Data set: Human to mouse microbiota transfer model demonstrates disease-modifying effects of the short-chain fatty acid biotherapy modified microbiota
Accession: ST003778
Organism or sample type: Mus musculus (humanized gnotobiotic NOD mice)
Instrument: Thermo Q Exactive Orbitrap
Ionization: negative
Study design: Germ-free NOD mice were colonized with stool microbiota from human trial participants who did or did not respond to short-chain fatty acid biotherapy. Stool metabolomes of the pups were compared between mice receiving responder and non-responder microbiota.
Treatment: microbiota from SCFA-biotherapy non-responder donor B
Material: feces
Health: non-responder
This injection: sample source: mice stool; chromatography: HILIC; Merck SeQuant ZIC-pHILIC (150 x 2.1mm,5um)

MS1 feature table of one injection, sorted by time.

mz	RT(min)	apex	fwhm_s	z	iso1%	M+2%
406.1295	10.32	3.6e5	19	-	-	-
384.0766	10.32	3.3e5	11	-	-	-
129.0385	10.32	3.2e5	16	-	-	-
266.0666	10.32	2.9e5	15	-	-	-
429.1610	10.32	2.8e5	13	-	-	-
168.0662	10.32	2.7e5	8	-	-	-
243.1120	10.32	2.6e5	11	-	-	-
504.2447	10.34	1.9e6	23	-	-	-
231.1238	10.34	1.6e6	11	-	-	-
363.1413	10.34	1.4e6	33	-	-	-
438.1612	10.34	8.5e5	25	-	-	-
338.0895	10.34	4.5e5	26	-	-	-
445.1874	10.34	2.7e5	11	-	-	-
272.0771	10.35	2.5e6	57	-	-	-
176.0464	10.35	8.6e5	13	-	-	-
284.0444	10.35	6.3e5	15	-	-	-
153.0390	10.35	3.9e5	20	-	-	-
384.1141	10.35	3.7e5	12	-	-	-
289.1651	10.35	2.7e5	12	-	-	-
271.0820	10.37	1.3e6	26	-	-	-
428.0863	10.37	1.2e6	24	-	-	-
307.1297	10.37	8.1e5	15	-	-	-
307.0829	10.37	6.5e5	30	-	-	-
129.0192	10.37	5.6e5	45	-	-	-
87.0084	10.37	5.0e5	8	-	-	-
245.0297	10.37	3.8e5	13	-	-	-
342.1489	10.37	3.5e5	25	-	-	-
195.0661	10.37	3.2e5	11	-	-	-
227.0126	10.38	8.7e5	33	-	-	-
265.0926	10.38	7.0e5	16	-	-	-
473.1775	10.38	5.3e5	30	-	-	-
224.9846	10.38	4.7e5	10	-	-	-
253.1307	10.38	4.0e5	13	-	-	-
297.5627	10.38	3.7e5	16	-	-	-
375.0875	10.38	3.6e5	11	-	-	-
401.1078	10.38	3.5e5	19	-	-	-
320.0968	10.38	2.7e5	6	-	-	-
202.0403	10.40	2.5e6	5	-	-	-
181.0366	10.40	2.1e6	17	-	-	-
317.1358	10.40	1.5e6	22	-	-	-
343.1030	10.40	4.0e5	8	-	-	-
189.0768	10.40	3.5e5	10	-	-	-
273.1100	10.40	2.8e5	7	-	-	-
251.0225	10.40	2.5e5	10	-	-	-
297.1090	10.41	1.5e6	20	-	-	-
595.1297	10.41	1.2e6	30	-	-	-
320.0776	10.41	7.4e5	22	-	-	-
122.0722	10.41	4.9e5	16	-	-	-
85.0293	10.41	3.9e5	8	-	-	-
153.0300	10.41	3.1e5	11	-	-	-
345.1295	10.41	2.5e5	8	-	-	-
372.1292	10.41	2.5e5	15	-	-	-
250.0936	10.41	2.5e5	9	-	-	-
192.0426	10.43	6.6e5	20	-	-	-
321.1088	10.43	5.1e5	12	-	-	-
379.1259	10.43	3.9e5	13	-	-	-
294.0842	10.43	3.6e5	15	-	-	-
363.1079	10.43	3.1e5	18	-	-	-
131.0848	10.43	2.9e5	8	-	-	-
381.1656	10.43	2.8e5	5	-	-	-
157.0613	10.43	2.6e5	15	-	-	-
193.0505	10.44	6.2e5	23	-	-	-
484.2875	10.44	4.5e5	16	-	-	-
159.5349	10.44	4.3e5	7	-	-	-
496.1666	10.44	3.6e5	6	-	-	-
234.0983	10.44	2.9e5	15	-	-	-
262.0715	10.44	2.7e5	8	-	-	-
201.0774	10.44	2.4e5	5	-	-	-
214.0719	10.46	2.4e6	25	-	-	-
338.1100	10.46	2.0e6	17	-	-	-
385.0924	10.46	1.6e6	20	-	-	-
277.0388	10.46	7.3e5	16	-	-	-
417.1505	10.46	6.9e5	16	-	-	-
191.0126	10.46	5.1e5	12	-	-	-
255.0984	10.46	4.4e5	16	-	-	-
152.0357	10.46	4.4e5	7	-	-	-
108.0453	10.46	2.6e5	15	-	-	-
202.0463	10.47	1.9e6	25	-	-	-
155.0346	10.47	1.1e6	18	-	-	-
263.0773	10.47	9.8e5	131	-	-	-
173.0455	10.47	9.3e5	22	-	-	-
180.0443	10.47	5.2e5	29	-	-	-
224.0923	10.47	4.8e5	46	-	-	-
246.9890	10.47	4.6e5	19	-	-	-
274.0466	10.47	3.8e5	7	-	-	-
395.0972	10.47	3.4e5	13	-	-	-
300.1065	10.47	3.2e5	9	-	-	-
302.0883	10.47	3.2e5	8	-	-	-
213.0771	10.47	3.1e5	17	-	-	-
287.0600	10.47	3.0e5	6	-	-	-
476.0850	10.47	3.0e5	18	-	-	-
358.1132	10.47	2.6e5	8	-	-	-
230.0666	10.49	1.0e6	34	-	-	-
157.0504	10.49	8.8e5	24	-	-	-
265.0675	10.49	6.7e5	25	-	-	-
230.1142	10.49	6.5e5	60	-	-	-
279.1270	10.49	5.3e5	15	-	-	-
223.0610	10.49	3.1e5	6	-	-	-
185.0643	10.49	2.7e5	7	-	-	-
133.0504	10.50	2.6e6	25	-	-	-
455.1778	10.50	2.1e6	13	1	29	-
205.0350	10.50	1.6e6	16	-	-	-
283.0941	10.50	1.6e6	18	1	15	-
268.0438	10.50	1.0e6	31	-	-	-
368.1455	10.50	7.4e5	23	-	-	-
508.1654	10.50	6.7e5	37	-	-	-
130.1012	10.50	5.4e5	15	-	-	-
339.1146	10.50	5.0e5	23	-	-	-
129.0555	10.50	5.0e5	16	-	-	-
253.1023	10.50	4.7e5	14	-	-	-
287.1028	10.50	4.7e5	16	-	-	-
389.1718	10.50	4.6e5	9	-	-	-
273.0970	10.50	3.5e5	35	-	-	-
211.0199	10.50	3.2e5	12	-	-	-
357.1437	10.50	3.2e5	7	-	-	-
186.0409	10.50	2.9e5	19	-	-	-
205.0798	10.52	5.4e5	32	-	-	-
263.0230	10.52	3.8e5	26	-	-	-
140.0713	10.52	3.4e5	29	-	-	-
318.1191	10.52	3.0e5	7	-	-	-
114.9362	10.52	3.0e5	17	-	-	-
361.0951	10.52	2.4e5	6	-	-	-
364.1504	10.54	2.0e6	17	1	26	-
202.0976	10.54	1.9e6	13	-	-	-
307.1029	10.54	6.6e5	20	-	-	-
277.2168	10.54	5.9e5	19	-	-	-
366.1039	10.54	4.7e5	17	-	-	-
429.1984	10.54	4.1e5	27	-	-	-
301.1062	10.54	3.8e5	10	-	-	-
87.0449	10.54	3.2e5	24	-	-	-
202.1085	10.55	2.1e6	6	-	-	-
134.0489	10.55	8.2e5	24	-	-	-
351.1562	10.55	5.0e5	18	-	-	-
241.0825	10.55	3.9e5	10	-	-	-
441.1028	10.55	3.6e5	8	-	-	-
548.1588	10.55	3.5e5	6	-	-	-
396.1883	10.57	1.3e6	18	1	22	-
181.5718	10.57	7.2e5	10	-	-	-
366.1385	10.57	6.9e5	18	-	-	-
108.0503	10.57	6.9e5	15	-	-	-
329.1348	10.57	5.4e5	15	-	-	-
295.1034	10.57	4.5e5	31	-	-	-
165.0028	10.57	4.0e5	12	-	-	-
165.0662	10.57	4.0e5	9	-	-	-
376.1166	10.57	3.7e5	26	-	-	-
364.9963	10.57	3.7e5	15	-	-	-
233.0098	10.57	3.5e5	26	-	-	-
131.0846	10.57	3.4e5	5	-	-	-
183.0295	10.58	2.5e6	17	1	12	-
184.0612	10.58	2.4e6	22	-	-	-
526.1770	10.58	2.2e6	15	1	26	-
407.1296	10.58	1.9e6	15	-	-	-
345.0799	10.58	1.5e6	17	-	-	-
286.0542	10.58	1.4e6	30	-	-	-
387.1404	10.58	1.2e6	14	-	-	-
480.1707	10.58	7.2e5	14	-	-	-
342.1308	10.58	7.2e5	28	-	-	-
481.2032	10.58	7.1e5	15	-	-	-
362.1161	10.58	5.2e5	24	-	-	-
490.1556	10.58	5.1e5	21	-	-	-
321.0813	10.58	5.0e5	44	-	-	-
424.1396	10.58	4.6e5	23	-	-	-
117.0191	10.58	4.2e5	34	-	-	-
317.0870	10.58	4.1e5	15	-	-	-
180.0525	10.58	4.0e5	14	-	-	-
151.0259	10.58	3.1e5	8	-	-	-
223.0455	10.58	2.9e5	11	-	-	-
427.1327	10.60	1.6e6	24	-	-	-
264.0459	10.60	1.3e6	29	-	-	-
237.0904	10.60	7.5e5	8	-	-	-
509.1972	10.60	7.3e5	10	-	-	-
376.1600	10.60	4.7e5	23	-	-	-
434.1297	10.60	4.2e5	6	-	-	-
150.0558	10.60	4.1e5	12	-	-	-
308.0358	10.60	4.0e5	24	-	-	-
248.0170	10.60	3.8e5	15	-	-	-
99.0449	10.60	3.3e5	11	-	-	-
260.1134	10.61	6.4e5	23	-	-	-
114.0194	10.61	4.9e5	8	-	-	-
191.0201	10.61	4.0e5	15	-	-	-
231.0871	10.61	3.6e5	22	-	-	-
297.0614	10.63	1.1e6	35	-	-	-
243.0175	10.63	1.1e6	59	-	-	-
87.0086	10.63	6.5e5	15	-	-	-
244.1274	10.63	4.1e5	10	-	-	-
394.1349	10.63	3.8e5	10	-	-	-
184.0692	10.63	2.8e5	6	-	-	-
120.0502	10.64	1.9e6	42	-	-	-
202.1026	10.64	1.7e6	10	-	-	-
370.0595	10.64	1.4e6	15	-	-	-
306.1192	10.64	1.3e6	24	-	-	-
331.0125	10.64	7.3e5	17	-	-	-
444.1858	10.64	7.1e5	34	-	-	-
423.1612	10.64	7.0e5	15	-	-	-
267.0176	10.64	3.6e5	19	-	-	-
181.0868	10.66	2.5e6	15	-	-	-
121.0581	10.66	9.4e5	11	-	-	-
142.0507	10.66	7.2e5	32	-	-	-
364.1253	10.66	7.0e5	24	-	-	-
158.0820	10.66	4.7e5	18	-	-	-
172.0248	10.66	3.6e5	13	-	-	-
94.9805	10.67	2.1e6	281	-	-	-
237.0614	10.67	1.7e6	20	-	-	-
173.0930	10.67	1.3e6	18	-	-	-
268.0585	10.67	1.2e6	19	-	-	-
197.1180	10.67	1.1e6	13	-	-	-
339.0716	10.67	9.4e5	12	-	-	-
87.0086	10.67	5.6e5	10	-	-	-
258.0613	10.67	4.4e5	36	-	-	-
302.0877	10.67	3.4e5	12	-	-	-
365.1342	10.69	1.8e6	25	-	-	-
238.0715	10.69	9.4e5	19	-	-	-
162.0769	10.69	7.8e5	16	-	-	-
431.1094	10.69	5.6e5	10	-	-	-
316.1030	10.69	5.2e5	13	-	-	-
418.1460	10.69	4.6e5	18	-	-	-
171.0298	10.69	3.6e5	10	-	-	-
332.0776	10.69	2.5e5	6	-	-	-
149.0453	10.70	9.0e5	24	-	-	-
115.0398	10.70	7.0e5	32	-	-	-
327.1196	10.70	5.9e5	10	-	-	-
219.1752	10.70	4.0e5	8	-	-	-
166.0544	10.72	1.5e6	252	-	-	-
187.0721	10.72	1.4e6	33	-	-	-
530.1499	10.72	1.1e6	12	-	-	-
167.0018	10.72	9.3e5	18	-	-	-
206.0032	10.72	8.6e5	13	-	-	-
221.0121	10.72	5.4e5	15	-	-	-
289.1406	10.72	5.3e5	27	-	-	-
180.0663	10.72	4.1e5	19	-	-	-
432.1499	10.72	4.0e5	52	-	-	-
85.0293	10.72	3.1e5	4	-	-	-
206.0771	10.73	2.6e6	4	-	-	-
206.0194	10.73	1.7e6	16	-	-	-
215.0823	10.73	1.4e6	16	-	-	-
303.0719	10.73	1.0e6	21	-	-	-
346.1617	10.73	8.0e5	51	-	-	-
448.1614	10.73	4.7e5	10	-	-	-
241.1206	10.73	4.6e5	7	-	-	-
342.1494	10.73	4.3e5	17	-	-	-
92.0655	10.73	3.2e5	35	-	-	-
331.1182	10.75	2.3e6	17	-	-	-
403.1233	10.75	6.5e5	13	-	-	-
579.1454	10.75	5.7e5	12	-	-	-
399.1508	10.75	5.4e5	36	-	-	-
224.0927	10.75	4.2e5	10	-	-	-
123.0450	10.75	4.2e5	17	-	-	-
217.0353	10.75	4.1e5	16	-	-	-
123.0558	10.75	3.9e5	30	-	-	-
362.0623	10.76	2.2e6	10	-	-	-
268.0200	10.76	1.7e6	18	-	-	-
187.0610	10.76	1.4e6	21	-	-	-
432.0599	10.76	1.0e6	10	-	-	-
114.0558	10.76	6.4e5	18	-	-	-
239.0227	10.76	6.2e5	12	-	-	-
206.1021	10.76	5.1e5	14	-	-	-
157.0616	10.76	5.1e5	18	-	-	-
234.0979	10.76	3.6e5	11	-	-	-
201.0768	10.76	3.4e5	9	-	-	-
160.0400	10.78	2.6e6	16	-	-	-
180.9811	10.78	2.4e6	15	-	-	-
169.0504	10.78	8.6e5	19	-	-	-
142.5427	10.78	6.8e5	9	-	-	-
205.9689	10.78	5.6e5	8	-	-	-
259.0453	10.78	5.2e5	15	-	-	-
247.0823	10.78	4.8e5	55	-	-	-
329.1024	10.78	4.6e5	22	-	-	-
225.0770	10.78	4.1e5	20	-	-	-
123.9019	10.79	1.1e6	318	-	-	-
194.0570	10.79	8.3e5	21	-	-	-
368.0980	10.79	6.1e5	26	-	-	-
93.0449	10.79	5.8e5	25	-	-	-
130.0507	10.79	5.7e5	19	-	-	-
197.0565	10.79	4.6e5	20	-	-	-
198.0767	10.79	3.1e5	11	-	-	-
274.0928	10.81	2.3e6	35	-	-	-
188.0351	10.81	2.0e6	15	-	-	-
270.0701	10.81	1.3e6	16	-	-	-
370.1130	10.81	1.2e6	13	-	-	-
316.1510	10.81	9.2e5	64	-	-	-
293.1139	10.81	8.2e5	36	-	-	-
438.1030	10.81	8.1e5	15	-	-	-
330.1667	10.81	7.7e5	26	-	-	-
134.0608	10.81	7.3e5	12	-	-	-
213.0406	10.81	5.8e5	11	-	-	-
250.0097	10.81	4.9e5	4	-	-	-
184.0976	10.81	4.7e5	10	-	-	-
132.0451	10.81	4.3e5	16	-	-	-
332.1211	10.81	3.9e5	15	-	-	-
328.1021	10.81	3.8e5	15	-	-	-
339.0918	10.81	3.5e5	15	-	-	-
108.0452	10.81	2.8e5	18	-	-	-
288.1088	10.82	1.3e6	61	-	-	-
244.0189	10.82	9.9e5	14	-	-	-
261.0877	10.82	8.5e5	22	-	-	-
329.0475	10.82	7.4e5	15	-	-	-
308.0802	10.82	6.2e5	21	-	-	-
290.0026	10.82	5.8e5	14	-	-	-
428.1185	10.82	5.6e5	10	-	-	-
341.0872	10.82	5.2e5	20	-	-	-
435.1090	10.82	4.0e5	7	-	-	-
260.1136	10.82	2.7e5	51	-	-	-
215.0656	10.82	2.7e5	11	-	-	-
435.0803	10.84	1.8e6	12	-	-	-
147.0320	10.84	1.6e6	15	-	-	-
474.1249	10.84	1.5e6	10	-	-	-
182.0455	10.84	9.6e5	18	-	-	-
278.0956	10.84	6.8e5	17	-	-	-
264.0737	10.84	6.3e5	21	-	-	-
206.1225	10.84	5.1e5	11	-	-	-
384.0929	10.84	4.8e5	12	-	-	-
215.1030	10.84	4.7e5	12	-	-	-
363.0663	10.84	4.4e5	10	-	-	-
457.0621	10.84	4.1e5	10	-	-	-
96.9597	10.84	3.5e5	15	-	-	-
138.0195	10.84	2.9e5	35	-	-	-
289.0553	10.85	2.0e6	15	-	-	-
229.0301	10.85	1.7e6	17	-	-	-
282.0289	10.85	1.5e6	14	-	-	-
496.1079	10.85	1.2e6	9	-	-	-
476.1185	10.85	7.8e5	12	-	-	-
398.0539	10.85	6.0e5	11	-	-	-
463.0869	10.85	5.8e5	18	-	-	-
318.0824	10.85	4.6e5	14	-	-	-
114.9360	10.85	2.8e5	5	-	-	-
272.1253	10.87	1.8e6	19	-	-	-
537.1240	10.87	1.5e6	69	-	-	-
164.0644	10.87	8.6e5	29	-	-	-
144.0452	10.87	6.5e5	15	-	-	-
135.0661	10.87	6.4e5	22	-	-	-
128.0715	10.87	4.9e5	19	-	-	-
263.0224	10.87	4.0e5	14	-	-	-
118.0294	10.87	3.7e5	17	-	-	-
565.1186	10.88	7.8e5	28	-	-	-
227.0397	10.88	6.9e5	35	-	-	-
153.0290	10.88	6.1e5	18	-	-	-
298.1051	10.88	5.1e5	26	-	-	-
392.0980	10.88	5.0e5	13	-	-	-
535.1542	10.88	4.7e5	8	-	-	-
201.0768	10.88	3.9e5	13	-	-	-
366.1357	10.88	3.7e5	15	-	-	-
351.0553	10.90	1.6e6	15	-	-	-
229.0185	10.90	1.3e6	24	-	-	-
248.0776	10.90	1.2e6	20	-	-	-
397.1606	10.90	8.7e5	28	-	-	-
220.0722	10.90	5.0e5	16	-	-	-
179.0021	10.90	2.8e5	10	-	-	-
194.0932	10.90	2.7e5	12	-	-	-
103.0398	10.90	2.5e5	7	-	-	-
191.0104	10.90	2.4e5	8	-	-	-
146.0457	10.91	1.9e6	24	-	-	-
131.0348	10.91	1.2e6	29	-	-	-
241.2171	10.91	5.6e5	42	-	-	-
363.1287	10.91	5.0e5	9	-	-	-
157.0134	10.91	4.7e5	18	-	-	-
382.1360	10.91	4.2e5	13	-	-	-
247.0446	10.91	3.2e5	6	-	-	-
113.0355	10.91	2.5e5	16	-	-	-
305.1252	10.93	2.6e6	15	-	-	-
228.0875	10.93	7.8e5	65	-	-	-
334.1027	10.93	5.0e5	5	-	-	-
255.1095	10.93	4.9e5	13	-	-	-
351.1557	10.93	3.9e5	30	-	-	-
184.0329	10.93	3.5e5	8	-	-	-
100.9821	10.93	2.6e5	7	-	-	-
365.0985	10.94	4.7e5	10	-	-	-
282.2520	10.94	3.6e5	71	-	-	-
280.1023	10.94	3.1e5	10	-	-	-
253.1192	10.94	3.0e5	12	-	-	-
255.0504	10.94	2.8e5	33	-	-	-
261.0616	10.96	8.0e5	25	-	-	-
538.1267	10.96	5.4e5	35	-	-	-
400.1724	10.96	3.6e5	9	-	-	-
114.0195	10.96	3.3e5	21	-	-	-
237.1242	10.96	2.6e5	37	-	-	-
299.1361	10.98	2.2e6	18	1	16	-
144.0301	10.98	5.4e5	13	-	-	-
257.0780	10.98	3.4e5	11	-	-	-
163.0400	10.98	3.2e5	22	-	-	-
323.0775	10.99	7.3e5	21	-	-	-
175.0246	10.99	7.2e5	16	-	-	-
193.0503	10.99	4.3e5	27	-	-	-
241.0827	10.99	3.7e5	21	-	-	-
216.0511	10.99	3.4e5	13	-	-	-
268.5604	10.99	2.8e5	12	-	-	-
224.0562	10.99	2.6e5	6	-	-	-
279.0977	11.01	1.5e6	22	-	-	-
256.0938	11.01	1.2e6	30	-	-	-
254.1031	11.01	7.3e5	20	-	-	-
325.1150	11.01	5.3e5	18	-	-	-
350.0710	11.01	4.1e5	10	-	-	-
282.0564	11.02	5.8e5	30	-	-	-
387.1082	11.02	5.0e5	17	-	-	-
130.0772	11.02	2.5e5	8	-	-	-
213.0517	11.02	2.5e5	8	-	-	-
185.0453	11.04	2.5e6	18	1	8	-
147.0298	11.04	1.1e6	16	-	-	-
115.0036	11.04	3.5e5	29	-	-	-
411.1362	11.04	2.9e5	24	-	-	-
236.0553	11.04	2.4e5	17	-	-	-
